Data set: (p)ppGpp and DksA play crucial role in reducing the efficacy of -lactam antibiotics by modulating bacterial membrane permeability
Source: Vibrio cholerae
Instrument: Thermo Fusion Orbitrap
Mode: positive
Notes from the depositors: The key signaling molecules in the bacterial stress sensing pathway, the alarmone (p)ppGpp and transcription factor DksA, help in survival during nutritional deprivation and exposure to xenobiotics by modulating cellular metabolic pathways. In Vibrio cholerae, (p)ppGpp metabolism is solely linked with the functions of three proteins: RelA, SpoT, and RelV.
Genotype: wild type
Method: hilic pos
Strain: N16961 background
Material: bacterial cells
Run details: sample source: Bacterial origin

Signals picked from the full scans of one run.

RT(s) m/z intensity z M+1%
1116 207.1744 1.2e4 - -
1116 217.2162 1.1e4 - -
1118 197.1536 1.1e4 - -
1118 125.0598 7.8e3 - -
1118 143.0816 7.7e3 - -
1118 235.1905 7.1e3 - -
1118 172.0969 6.0e3 - -
1120 215.1642 1.0e4 - -
1120 200.1281 8.7e3 - -
1120 173.1173 8.2e3 - -
1120 309.2466 7.2e3 - -
1120 199.1329 6.6e3 - -
1120 186.0431 6.5e3 - -
1120 352.7618 6.3e3 - -
1122 219.0176 1.3e4 - -
1122 113.0711 1.1e4 - -
1122 168.1231 8.0e3 - -
1122 159.1016 7.7e3 - -
1123 124.0394 5.2e4 - -
1125 104.0707 1.8e4 - -
1125 132.0656 1.5e4 - -
1125 146.0812 1.4e4 - -
1127 234.2428 2.1e4 - -
1127 195.0877 1.1e4 - -
1127 171.1016 8.5e3 - -
1127 217.1799 6.7e3 - -
1127 288.7820 6.4e3 - -
1127 201.0264 6.3e3 - -
1129 126.0550 1.0e4 - -
1129 176.0931 9.6e3 - -
1131 173.0921 7.3e3 - -
1131 137.0459 6.5e3 - -
1131 115.0503 6.2e3 - -
1132 123.0846 9.7e3 - -
1132 176.0932 8.6e3 - -
1132 97.0649 7.3e3 - -
1136 195.1228 1.7e4 - -
1136 129.0659 6.1e3 - -
1138 131.0816 3.1e4 - -
1138 72.0445 1.1e4 - -
1138 392.6576 7.4e3 - -
1138 116.1071 7.2e3 - -
1138 152.0706 6.0e3 - -
1139 177.1122 8.3e3 - -
1139 129.1387 8.3e3 - -
1139 274.8266 6.5e3 - -
1139 372.3191 5.9e3 - -
1141 134.0812 1.2e4 - -
1141 126.0663 6.6e3 - -
1143 195.1228 1.8e4 - -
1143 190.1074 8.0e3 - -
1143 378.6808 6.2e3 - -
1143 472.5766 6.0e3 - -
1145 410.7204 6.3e3 - -
1147 320.8401 6.1e3 - -
1148 180.1594 1.8e4 - -
1148 153.0911 9.8e3 - -
1150 290.2771 7.9e3 - -
1152 157.0860 9.2e3 - -
1154 297.2173 2.7e4 - -
1155 120.0809 6.4e3 - -
1157 272.2221 8.3e3 - -
1159 100.0758 2.4e4 - -
1159 151.0965 2.2e4 - -
1159 309.2274 6.4e3 - -
1161 195.1229 1.6e4 - -
1161 276.2533 8.8e3 - -
1161 286.8026 5.9e3 - -
1162 318.8427 1.1e4 - -
1162 158.0812 7.1e3 - -
1162 295.2268 7.0e3 - -
1164 375.0793 1.6e4 - -
1166 194.1176 6.0e4 - -
1166 389.0950 4.5e4 - -
1166 299.2580 2.5e4 - -
1166 463.0275 1.4e4 - -
1166 337.2140 1.1e4 - -
1166 239.1490 7.0e3 - -
1168 403.1107 3.7e4 - -
1168 226.1591 8.5e3 - -
1168 306.2639 6.3e3 - -
1170 372.8300 7.4e3 - -
1171 166.0863 1.8e4 - -
1171 226.1802 1.4e4 - -
1171 490.2648 1.1e4 - -
1171 110.0714 9.1e3 - -
1171 186.1489 6.3e3 - -
1173 332.1623 4.5e4 1 25
1173 818.3594 2.1e4 - -
1173 616.4631 1.5e4 - -
1173 212.1645 1.3e4 - -
1173 330.2639 1.1e4 - -
1175 658.5099 7.5e4 1 34
1175 343.2956 7.3e4 - -
1175 556.4420 7.1e4 1 34
1175 484.2541 7.0e4 1 21
1175 702.5362 5.4e4 1 34
1175 600.4681 5.3e4 - -
1175 644.4944 4.4e4 1 34
1175 688.5203 3.4e4 1 40
1175 746.5623 3.3e4 - -
1175 329.0052 3.1e4 - -
1175 327.0081 3.0e4 - -
1175 238.1801 2.5e4 - -
1175 228.1958 2.4e4 - -
1175 528.4107 2.3e4 - -
1175 176.0932 2.3e4 - -
1175 732.5467 2.2e4 - -
1175 440.3583 2.2e4 - -
1175 790.5883 2.0e4 - -
1175 576.4106 1.9e4 - -
1175 194.1539 1.7e4 - -
1175 484.3846 1.7e4 - -
1175 396.3321 1.6e4 - -
1175 635.4133 1.6e4 - -
1175 288.2533 1.5e4 - -
1175 267.1720 1.4e4 - -
1175 542.4261 1.2e4 - -
1175 403.2328 1.1e4 - -
1175 310.2013 1.1e4 - -
1175 294.2065 8.2e3 - -
1175 173.0823 8.0e3 - -
1175 177.0547 6.8e3 - -
1177 540.4470 8.7e4 1 34
1177 512.4157 8.6e4 1 25
1177 468.3895 8.4e4 1 26
1177 584.4733 6.7e4 1 40
1177 394.3528 6.6e4 - -
1177 293.1747 6.4e4 1 19
1177 424.3633 6.3e4 - -
1177 169.1336 5.5e4 - -
1177 628.4996 5.2e4 1 33
1177 205.0859 5.1e4 - -
1177 432.2381 4.7e4 1 23
1177 380.3371 3.7e4 - -
1177 473.2647 3.6e4 - -
1177 502.3739 3.5e4 - -
1177 546.4001 3.3e4 - -
1177 672.5258 3.3e4 1 51
1177 590.4263 3.0e4 - -
1177 371.3265 3.0e4 - -
1177 346.2773 2.8e4 - -
1177 415.2116 2.5e4 - -
1177 716.5516 2.4e4 - -
1177 278.1751 2.4e4 - -
1177 634.4524 2.3e4 - -
1177 503.3345 2.2e4 - -
1177 209.1649 2.2e4 - -
1177 210.1852 2.1e4 - -
1177 458.3477 2.0e4 - -
1177 678.4786 2.0e4 - -
1177 547.3606 1.7e4 - -
1177 237.1961 1.7e4 - -
1177 223.0964 1.5e4 - -
1177 591.3872 1.5e4 - -
1177 428.3371 1.3e4 - -
1177 532.3845 1.3e4 - -
1177 316.2846 1.3e4 - -
1177 337.3143 1.2e4 - -
1177 394.2896 1.1e4 - -
1177 368.2198 8.5e3 - -
1178 452.3946 7.6e4 1 28
1178 149.0597 5.9e4 - -
1178 353.0786 4.8e4 - -
1178 315.1227 4.8e4 - -
1178 332.1493 4.7e4 - -
1178 163.0754 3.9e4 - -
1178 408.3684 3.5e4 - -
1178 307.1905 3.4e4 - -
1178 343.1540 3.3e4 - -
1178 208.1696 3.0e4 - -
1178 352.3210 2.9e4 - -
1178 318.2064 2.2e4 - -
1178 360.1806 2.1e4 - -
1178 98.0714 2.1e4 - -
1178 404.9555 1.8e4 - -
1178 306.3003 1.5e4 - -
1178 331.1306 1.4e4 - -
1178 313.1435 1.4e4 - -
1178 272.2584 1.4e4 - -
1178 356.3160 1.1e4 - -
1178 300.2897 1.1e4 - -
1178 458.3841 1.1e4 - -
1178 134.0713 9.7e3 - -
1178 320.3158 9.4e3 - -
1178 284.8054 7.0e3 - -
1178 282.2792 7.0e3 - -
1178 118.0652 6.7e3 - -
1180 251.9811 9.5e4 - -
1180 356.3523 8.0e4 1 23
1180 338.3417 6.7e4 1 23
1180 253.9795 3.6e4 - -
1180 388.3422 3.4e4 1 30
1180 422.3031 2.6e4 - -
1180 191.1040 2.3e4 - -
1180 88.0217 2.2e4 - -
1180 442.4005 2.0e4 - -
1180 335.0141 1.8e4 - -
1180 148.0249 1.7e4 - -
1180 507.2279 1.7e4 - -
1180 402.9555 1.6e4 - -
1180 701.0052 1.3e4 - -
1180 336.3261 1.2e4 - -
1180 111.0666 9.5e3 - -
1180 133.1336 8.4e3 - -
1180 354.3367 7.7e3 - -
1180 412.3898 7.6e3 - -
1180 194.1037 6.7e3 - -
1182 367.2381 6.0e4 1 25
1182 125.1074 5.9e4 - -
1182 384.3473 5.6e4 1 21
1182 394.3083 4.9e4 1 27
1182 429.2403 4.1e4 1 42
1182 409.2716 3.6e4 1 22
1182 414.4055 3.0e4 1 29
1182 362.9740 1.6e4 - -
1182 425.3051 1.2e4 - -
1182 311.1643 9.1e3 - -
1182 159.0917 8.3e3 - -
1182 449.3376 8.1e3 - -
1182 156.1383 7.2e3 - -
1184 150.1125 2.9e4 - -
1184 122.0965 1.2e4 - -
1184 457.2716 1.1e4 - -
1184 235.1230 1.0e4 - -
1184 221.1074 1.0e4 - -
1184 399.3470 9.2e3 - -
1184 124.0870 8.9e3 - -
1184 284.2948 8.6e3 - -
1184 310.3105 8.2e3 - -
1184 101.1074 6.2e3 - -
1186 447.3470 1.4e4 - -
1186 384.7721 9.9e3 - -
1186 243.1829 9.7e3 - -
1186 113.0823 9.5e3 - -
1186 276.2534 8.5e3 - -
1186 144.9822 6.8e3 - -
1186 136.1121 6.6e3 - -
1187 353.2224 4.8e4 1 29
1187 427.3783 2.0e4 - -
1187 69.0449 9.2e3 - -
1187 269.0995 9.2e3 - -
1187 361.9815 8.2e3 - -
1187 221.1384 6.8e3 - -
1189 531.4079 2.9e4 1 41
1189 344.2657 2.9e4 - -
1189 444.4049 1.5e4 - -
1189 97.0762 1.4e4 - -
1189 170.1540 1.2e4 - -
1189 569.3637 1.2e4 - -
1189 483.2906 1.1e4 - -
1189 101.0962 8.7e3 - -
1189 284.7795 8.5e3 - -
1189 118.0945 6.1e3 - -
1191 181.1699 8.6e4 1 13
1191 169.0760 1.3e4 - -
1191 716.5225 7.9e3 - -
1191 558.5855 7.1e3 - -
1191 99.0554 6.4e3 - -
1193 237.2326 2.1e4 - -
1193 175.1635 1.7e4 - -
1193 223.2169 1.7e4 - -
1193 462.3613 1.5e4 - -
1193 364.7330 9.1e3 - -
1193 263.2493 7.1e3 - -
1193 133.0761 6.0e3 - -
1194 288.2898 2.3e4 - -
1194 274.8265 7.7e3 - -
1194 222.1125 6.7e3 - -
1194 137.1074 6.5e3 - -
1194 389.0951 6.3e3 - -
1196 195.1856 8.0e4 1 17
1196 701.4097 2.7e4 1 49
1196 209.2012 1.6e4 - -
1196 410.7204 6.8e3 - -
1198 663.4538 8.0e4 1 52
1198 721.5069 5.9e4 1 51
1198 167.1543 2.7e4 - -
1198 573.4662 2.0e4 - -
1198 690.5070 1.8e4 - -
1198 611.1845 9.3e3 1 63
1198 366.7306 8.8e3 - -
1198 537.3949 7.7e3 - -
1198 155.1431 6.8e3 - -
1200 515.4130 4.1e4 1 34
1200 153.1387 2.9e4 - -
1200 111.0918 2.1e4 - -
1200 274.2741 1.8e4 - -
1200 390.6600 1.0e4 - -
1200 286.7766 8.0e3 - -
1200 388.7202 6.9e3 - -
1202 139.1230 5.0e4 - -
1202 242.7948 4.3e4 - -
1202 300.7534 2.2e4 - -
1202 460.6264 9.2e3 - -
1202 560.4709 7.1e3 - -
1202 170.8592 6.8e3 - -
1202 512.5772 6.1e3 - -
1203 684.2031 2.5e4 1 54
1203 328.7356 8.6e3 - -
1203 360.7092 8.5e3 - -
1203 286.7847 7.9e3 - -
1203 292.7927 7.4e3 - -
1205 202.1802 4.1e4 - -
1205 372.7463 7.1e3 - -
1205 343.7464 6.8e3 - -
1205 288.7820 6.4e3 - -
1207 382.6989 1.5e4 - -
1207 600.5200 8.6e3 - -
1207 410.7203 8.2e3 - -
1207 408.7230 7.9e3 - -
1207 140.1152 7.3e3 - -
1207 236.8314 6.6e3 - -
1209 758.2218 2.4e4 - -
1209 376.6838 1.7e4 - -
1209 386.6940 1.1e4 - -
1209 426.6943 9.7e3 - -
1209 276.8316 8.1e3 - -
1209 380.7070 7.9e3 - -
1209 649.4806 7.1e3 - -
1210 400.6705 2.2e4 - -
1210 203.0811 7.2e3 - -
1210 312.7615 6.2e3 - -
1212 221.1107 3.2e4 - -
1212 163.1230 1.8e4 - -
1212 628.5514 1.1e4 - -
1212 269.2112 7.3e3 - -
1212 253.8398 6.5e3 - -
1214 96.9279 2.4e4 - -
1214 326.7379 2.0e4 - -
1214 308.7720 9.9e3 - -
1214 327.7725 8.1e3 - -
1216 759.2221 1.6e4 1 78
1216 304.2999 1.0e4 - -
1218 536.6036 9.7e3 - -
1218 352.7619 9.2e3 - -
1218 484.6529 7.0e3 - -
1218 834.2389 6.9e3 - -
1218 510.5798 6.3e3 - -
1219 244.7921 3.4e4 - -
1219 318.7248 3.1e4 - -
1219 402.6680 1.2e4 - -
1219 450.6162 8.6e3 - -
1219 283.2246 8.0e3 - -
1219 534.5590 7.6e3 - -
1219 560.6299 7.5e3 - -
1219 546.6533 6.5e3 - -
1221 316.7274 2.5e4 - -
1221 168.8622 2.2e4 - -
1221 144.1384 2.0e4 - -
1221 320.7223 1.6e4 - -
1221 378.6813 1.2e4 - -
1221 656.5824 9.2e3 - -
1221 366.7251 6.9e3 - -
1221 219.1744 6.4e3 - -
1221 456.6318 6.3e3 - -
1221 761.2198 6.0e3 - -
1221 358.7122 5.9e3 - -
1223 368.7224 7.8e3 - -
1225 258.2792 2.5e4 - -
1226 832.2406 1.2e4 1 72
1226 246.7896 1.2e4 - -
1226 269.8137 9.9e3 - -
1226 476.6005 6.4e3 - -
1226 127.0867 6.4e3 - -
1226 180.8716 6.1e3 - -
1228 392.6579 1.4e4 - -
1228 122.0965 6.9e3 - -
1228 494.6058 6.2e3 - -
1228 357.3559 6.1e3 - -
1230 398.6731 1.7e4 - -
1230 474.6030 8.6e3 - -
1230 249.1962 7.4e3 - -
1232 424.6967 9.7e3 - -
1232 452.3947 6.6e3 - -
1234 268.2384 1.5e4 - -
1234 374.6860 1.2e4 - -
1234 532.5616 7.2e3 - -
1234 425.6634 6.1e3 - -
1235 334.1122 2.0e4 - -
1235 227.2118 9.1e3 - -
1235 104.9924 6.8e3 - -
1237 247.1805 1.8e4 - -
1239 254.2227 3.2e4 - -
1239 304.7482 1.3e4 - -
1239 394.6548 6.5e3 - -
1241 213.1961 1.5e4 - -
1241 207.1592 7.6e3 - -
1241 213.2074 6.7e3 - -
1241 329.7645 6.0e3 - -
1242 372.3191 6.1e3 - -
1244 240.2070 2.5e4 - -
1244 458.6289 1.2e4 - -
1246 157.1700 7.4e3 - -
1246 209.2012 7.3e3 - -
1246 139.1482 6.3e3 - -
1246 289.2374 6.0e3 - -
1253 226.1914 5.4e4 1 15
1253 388.7314 8.2e3 - -
1253 436.6473 6.3e3 - -
